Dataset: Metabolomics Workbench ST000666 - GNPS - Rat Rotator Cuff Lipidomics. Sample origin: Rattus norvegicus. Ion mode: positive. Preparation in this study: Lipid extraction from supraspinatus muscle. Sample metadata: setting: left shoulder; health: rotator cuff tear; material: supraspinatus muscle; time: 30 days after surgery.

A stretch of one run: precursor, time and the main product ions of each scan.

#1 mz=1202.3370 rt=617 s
strong (>30%): 1202.3406
medium (5-30%): 355.0713 429.0910 503.1068 653.5512 910.7892 998.8221
weak (<5%): 207.0338 221.0846 239.0947 281.0524 295.1030 299.0635 341.0199 359.0327 369.1225 415.0365 565.5247 577.1259 589.5201 591.5353 603.5309 613.5225 623.5026 637.5193 651.5369 677.5530 697.5189 828.7190 893.7625 981.7968 998.6923 1185.3164

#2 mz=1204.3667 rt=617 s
strong (>30%): 1202.3448
medium (5-30%): 221.0845 281.0520 355.0709 429.0906 430.0923 431.0899 503.1069 910.7960 998.8206 1187.3214
weak (<5%): 239.0955 295.1051 299.0635 341.0185 356.0713 357.0708 359.0289 369.1214 415.0384 504.1089 505.1074 653.5549 1185.3029

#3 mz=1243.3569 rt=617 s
strong (>30%): 1204.3401
medium (5-30%): 355.0712 429.0903 1202.3412 1243.3688
weak (<5%): 299.0630 356.0721 430.0914 431.0875 503.1055 505.1137 1187.3225

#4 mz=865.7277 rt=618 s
strong (>30%): 549.4871 551.5032 575.5034 577.5185
medium (5-30%): 603.5359 865.7252
weak (<5%): 237.2211 239.2371 263.2359 265.2523 313.2737 547.4702

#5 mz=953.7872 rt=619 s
strong (>30%): 603.5359 948.8035
medium (5-30%): 341.3068 604.5314 627.5361 647.5037 649.5213 651.5330 653.5408 654.5494 931.7772 936.7994
weak (<5%): 602.5208 605.5435 625.5193 652.5393 655.5557 656.5667 675.5399

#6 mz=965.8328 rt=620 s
strong (>30%): 953.7643 965.8290
medium (5-30%): 603.5339 948.8047
weak (<5%): 59.0633 627.5354 653.5408 654.5428 880.7486 936.8058

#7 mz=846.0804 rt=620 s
strong (>30%): 575.5038 831.7433
medium (5-30%): 313.2729 551.5034 577.5207 813.7362
weak (<5%): 263.2397 549.4834

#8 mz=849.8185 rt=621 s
strong (>30%): 550.4906 551.5017 552.5045 575.5014 576.5051 578.5206
medium (5-30%): 263.2372 548.4761 549.4882 577.5176 603.5355 604.5381 832.7491 847.0875
weak (<5%): 239.2374 240.2405 245.2265 264.2406 313.2743 314.2779 547.4730 574.6876 814.7372

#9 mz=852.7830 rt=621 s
strong (>30%): 552.5073 575.5043 576.5073 578.5173 852.7850
medium (5-30%): 549.4898 550.4909 551.5039 553.5090 554.5125 577.5137 579.5181
weak (<5%): 239.2374 263.2382 313.2747 548.4764 555.5156 580.5294 604.5375

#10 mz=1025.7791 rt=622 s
strong (>30%): 195.0354 974.8276 991.8455
medium (5-30%): 601.5214 603.5383 627.5386 629.5516 649.5307 651.5461 653.5506 673.5159 906.7618 933.7853 950.8204 957.7881 991.7667 1025.7747
weak (<5%): 577.5078 623.5068 625.5121 651.5145 655.5742 673.5485 957.8109 991.6964

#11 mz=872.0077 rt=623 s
strong (>30%): 537.4900 563.5047 577.5197 836.7728
medium (5-30%): 549.4891 551.5038 565.5220
weak (<5%): 239.2371 535.4725 591.5366

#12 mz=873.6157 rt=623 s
strong (>30%): 537.4887 551.5034 563.5030 577.5193 836.7727
medium (5-30%): 313.2721 549.4874 552.5098 565.5196 575.5052 576.5087 591.5255 599.5023 600.5103 601.5126 856.7482 871.7319
weak (<5%): 203.1799 270.2271 287.2355 288.2415 314.2737 535.4718 573.4892 574.4840 602.5244 871.8205
